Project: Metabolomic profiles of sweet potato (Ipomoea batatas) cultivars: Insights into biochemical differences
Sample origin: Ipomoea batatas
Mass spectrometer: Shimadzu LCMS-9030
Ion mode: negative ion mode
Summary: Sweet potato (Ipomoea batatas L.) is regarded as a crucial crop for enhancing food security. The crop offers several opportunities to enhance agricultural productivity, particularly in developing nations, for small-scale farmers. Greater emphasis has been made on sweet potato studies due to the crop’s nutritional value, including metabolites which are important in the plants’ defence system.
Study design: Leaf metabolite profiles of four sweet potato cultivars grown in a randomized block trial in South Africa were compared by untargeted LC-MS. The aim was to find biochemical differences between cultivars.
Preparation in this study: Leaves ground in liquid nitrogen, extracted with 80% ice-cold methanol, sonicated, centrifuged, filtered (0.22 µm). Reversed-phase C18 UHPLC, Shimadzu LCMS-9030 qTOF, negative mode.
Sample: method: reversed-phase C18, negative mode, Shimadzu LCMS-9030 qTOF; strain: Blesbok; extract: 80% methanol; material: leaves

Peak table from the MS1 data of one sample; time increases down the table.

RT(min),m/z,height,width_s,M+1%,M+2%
3.88,439.1834,9.8e2,4,-,-
3.88,439.1080,9.1e2,5,-,-
3.88,982.2300,8.5e2,2,-,-
3.88,927.1863,3.0e3,4,-,-
3.88,820.2079,2.0e3,2,-,-
3.89,515.0502,3.4e3,2,-,-
3.89,516.0276,1.7e3,3,-,-
3.89,689.1311,8.2e2,3,-,-
3.89,516.6159,2.7e3,4,-,-
3.89,515.9958,2.4e3,4,-,-
3.89,610.1499,1.4e3,5,-,-
3.89,512.1022,1.4e3,8,-,-
3.89,519.2339,1.3e3,3,-,-
3.89,221.0853,1.3e3,4,-,-
3.89,553.0862,1.2e3,9,-,-
3.89,565.1941,8.3e2,5,-,-
3.89,516.2100,1.8e3,3,-,-
3.89,928.1895,1.7e3,4,35,-
3.89,173.0450,1.2e3,5,-,-
3.89,517.9958,9.8e2,10,-,-
3.90,635.1428,1.5e3,6,47,-
3.90,557.1314,1.3e3,4,-,-
3.90,605.1157,1.0e3,9,-,-
3.90,511.1530,9.0e2,2,-,-
3.90,518.6095,1.1e3,6,-,-
3.90,431.1935,8.6e2,8,-,-
3.90,953.2201,1.2e3,3,-,-
3.91,469.1374,1.0e3,4,-,-
3.91,989.3356,1.0e3,2,-,-
3.91,518.5751,9.3e2,12,-,-
3.91,963.2240,9.0e2,4,-,-
3.91,863.1704,2.4e3,8,53,-
3.91,551.0973,2.1e3,5,-,-
3.91,510.0911,1.7e3,5,-,-
3.91,805.1658,1.6e3,4,-,-
3.91,347.0776,1.5e3,3,-,-
3.91,517.4210,8.4e2,2,-,-
3.92,504.1242,1.6e3,5,-,-
3.92,615.0937,1.1e3,4,-,-
3.92,515.0160,3.2e3,2,-,-
3.92,820.2197,1.6e3,3,-,-
3.92,945.2733,1.5e3,4,-,-
3.92,339.1088,1.4e3,5,-,-
3.92,595.1314,1.1e3,4,-,-
3.92,531.0735,9.3e2,4,-,-
3.92,530.1037,8.9e2,5,-,-
3.92,821.1092,8.7e2,3,-,-
3.92,627.1129,1.2e3,9,-,-
3.92,857.1976,1.1e3,5,-,-
3.92,797.1964,9.9e2,6,-,-
3.92,435.2228,9.6e2,5,-,-
3.93,515.6825,1.8e3,2,-,-
3.93,515.5498,1.6e3,2,-,-
3.93,463.2130,1.4e3,1,-,-
3.93,357.1559,1.1e3,5,-,-
3.93,954.2253,1.0e3,3,-,-
3.93,596.1358,9.6e2,4,82,-
3.93,371.0779,9.2e2,3,-,-
3.93,474.1129,2.3e3,9,-,-
3.93,869.2532,1.7e3,3,-,-
3.93,529.0995,1.5e3,9,-,-
3.93,514.6153,1.3e3,7,-,-
3.93,611.1180,1.2e3,7,-,-
3.93,865.1823,1.1e3,10,-,-
3.93,855.1851,1.1e3,11,-,-
3.93,687.1154,9.7e2,11,-,-
3.93,871.2231,8.5e2,3,-,-
3.93,515.0417,2.1e3,1,-,-
3.93,511.0902,1.5e3,16,-,-
3.93,437.0928,1.5e3,4,-,-
3.93,727.2174,1.4e3,5,-,-
3.93,989.3310,1.1e3,5,57,-
3.93,539.2338,9.0e2,4,-,-
3.94,695.2948,1.2e3,1,-,-
3.94,983.2406,8.5e2,2,-,-
3.94,371.1354,2.7e3,5,-,-
3.94,538.1061,2.4e3,16,-,-
3.94,285.0408,1.6e3,4,-,-
3.94,829.0943,1.6e3,4,50,-
3.94,509.2176,1.2e3,3,-,-
3.94,903.1086,9.7e2,5,-,-
3.94,895.1496,9.6e2,2,-,-
3.94,556.0931,8.2e2,7,-,-
3.95,367.1043,1.5e3,7,-,-
3.95,558.1268,1.3e3,7,-,-
3.95,593.1525,1.0e3,3,-,-
3.95,887.2438,2.0e3,5,54,-
3.95,709.2744,1.3e3,6,-,-
3.95,134.0363,1.2e3,5,-,-
3.95,467.1136,2.5e3,4,30,-
3.95,978.2354,1.8e3,2,-,-
3.95,539.1017,1.4e3,7,-,-
3.95,403.1157,8.7e2,7,-,-
3.96,498.1417,3.3e3,6,-,-
3.96,625.1225,2.8e3,6,44,-
3.96,487.1255,2.4e3,7,-,-
3.96,839.2052,1.7e3,5,-,-
3.96,515.6960,1.5e3,1,-,-
3.96,957.2741,1.4e3,4,-,-
3.96,649.1587,1.3e3,9,-,-
3.96,717.1502,1.2e3,7,-,-
3.96,193.4313,9.8e2,2,-,-
3.96,337.1507,9.5e2,5,-,-
3.96,507.1525,8.8e2,6,-,-
3.96,161.0242,3.1e3,6,-,-
3.96,515.8688,2.1e3,2,-,-
3.96,453.0728,2.1e3,5,-,-
3.96,507.1105,1.4e3,9,-,-
3.96,134.0049,1.1e3,5,-,-
3.96,915.2028,1.1e3,1,-,-
3.96,561.1984,9.4e2,4,-,-
3.96,133.0293,2.8e3,5,-,-
3.96,387.1111,2.5e3,4,30,-
3.96,646.1731,1.4e3,5,62,-
3.96,695.2886,1.3e3,4,-,-
3.96,515.5033,1.1e3,2,-,-
3.96,584.0883,9.4e2,5,-,-
3.96,465.1462,9.2e2,5,-,-
3.96,689.1289,8.7e2,6,-,-
3.96,373.1486,8.1e2,4,-,-
3.97,693.1026,2.5e3,5,-,-
3.97,547.1111,1.6e3,4,-,-
3.97,515.9525,1.3e3,3,-,-
3.97,193.3796,1.2e3,2,43,-
3.97,516.4236,8.6e2,3,-,-
3.97,823.2177,3.2e3,5,36,-
3.97,407.1929,3.2e3,5,-,-
3.97,977.2362,2.9e3,5,47,-
3.97,500.1290,2.4e3,8,-,-
3.97,515.6751,1.6e3,4,-,-
3.97,669.1850,1.1e3,4,64,-
3.98,193.3464,1.0e3,3,-,-
3.98,573.1651,1.0e3,6,-,-
3.98,515.3654,1.2e3,6,-,-
3.98,516.3917,1.1e3,3,-,-
3.98,771.1784,9.6e2,5,75,-
3.98,694.1061,9.6e2,5,-,-
3.98,515.9798,9.2e2,2,-,-
3.98,509.1684,1.9e3,6,-,-
3.98,515.4673,1.6e3,2,-,-
3.98,515.5923,1.5e3,1,-,-
3.98,385.1058,1.4e3,5,-,-
3.98,516.6139,1.1e3,2,-,-
3.98,681.1815,9.8e2,2,-,-
3.98,443.1452,9.6e2,5,-,-
3.98,193.3965,8.2e2,2,-,-
3.99,515.8223,1.9e3,2,-,-
3.99,533.0952,1.7e3,5,47,-
3.99,911.1371,1.5e3,4,-,-
3.99,674.1248,1.5e3,5,-,-
3.99,510.1710,1.2e3,3,-,-
3.99,464.2580,8.4e2,5,-,-
3.99,497.1101,1.4e3,6,-,-
3.99,535.1857,9.6e2,5,-,-
3.99,513.1048,3.0e3,20,-,-
3.99,708.1661,1.7e3,10,-,-
3.99,415.1528,1.4e3,5,-,-
3.99,743.2771,1.3e3,5,-,-
3.99,515.9270,1.2e3,5,-,-
3.99,635.2733,1.1e3,4,-,-
3.99,483.0915,1.0e3,5,-,-
3.99,493.1747,1.0e3,4,-,-
3.99,691.2626,8.8e2,10,-,-
4.00,781.2024,2.8e3,5,44,-
4.00,559.1464,2.2e3,6,38,-
4.00,519.1326,1.7e3,2,-,-
4.00,306.0999,1.6e3,4,-,-
4.00,479.1970,1.1e3,5,-,-
4.00,655.2055,1.1e3,5,-,-
4.00,527.2151,1.0e3,9,-,-
4.00,514.6157,1.0e3,8,-,-
4.00,611.1797,2.4e3,8,40,-
4.00,411.1337,2.3e3,5,-,-
4.00,515.0043,1.8e3,2,-,-
4.00,515.4858,1.7e3,2,-,-
4.00,851.1638,1.0e3,14,-,-
4.00,999.2893,8.6e2,3,-,-
4.01,579.1364,2.7e3,4,-,-
4.01,481.1727,2.2e3,8,28,-
4.01,193.1479,1.5e3,8,-,-
4.01,515.4155,1.3e3,4,116,-
4.01,525.1634,1.0e3,6,-,-
4.01,463.2193,9.0e2,6,-,-
4.01,849.1479,8.3e2,7,-,-
4.01,349.1505,1.9e3,4,-,-
4.01,506.2700,1.9e3,6,-,-
4.01,490.1086,1.4e3,4,-,-
4.01,393.1769,1.3e3,5,-,-
4.01,353.0235,1.3e3,2,-,-
4.01,430.1814,9.4e2,8,-,-
4.01,549.1653,2.3e3,6,-,-
4.01,541.1915,1.6e3,12,-,-
4.01,516.3275,1.2e3,3,-,-
4.01,739.1358,1.2e3,10,-,-
4.01,511.1754,1.1e3,5,-,-
4.01,699.1348,1.1e3,5,-,-
4.01,702.1348,9.1e2,5,-,-
4.01,841.2573,8.8e2,4,-,-
4.01,861.2386,8.4e2,3,-,-
4.01,543.1877,8.4e2,1,-,-
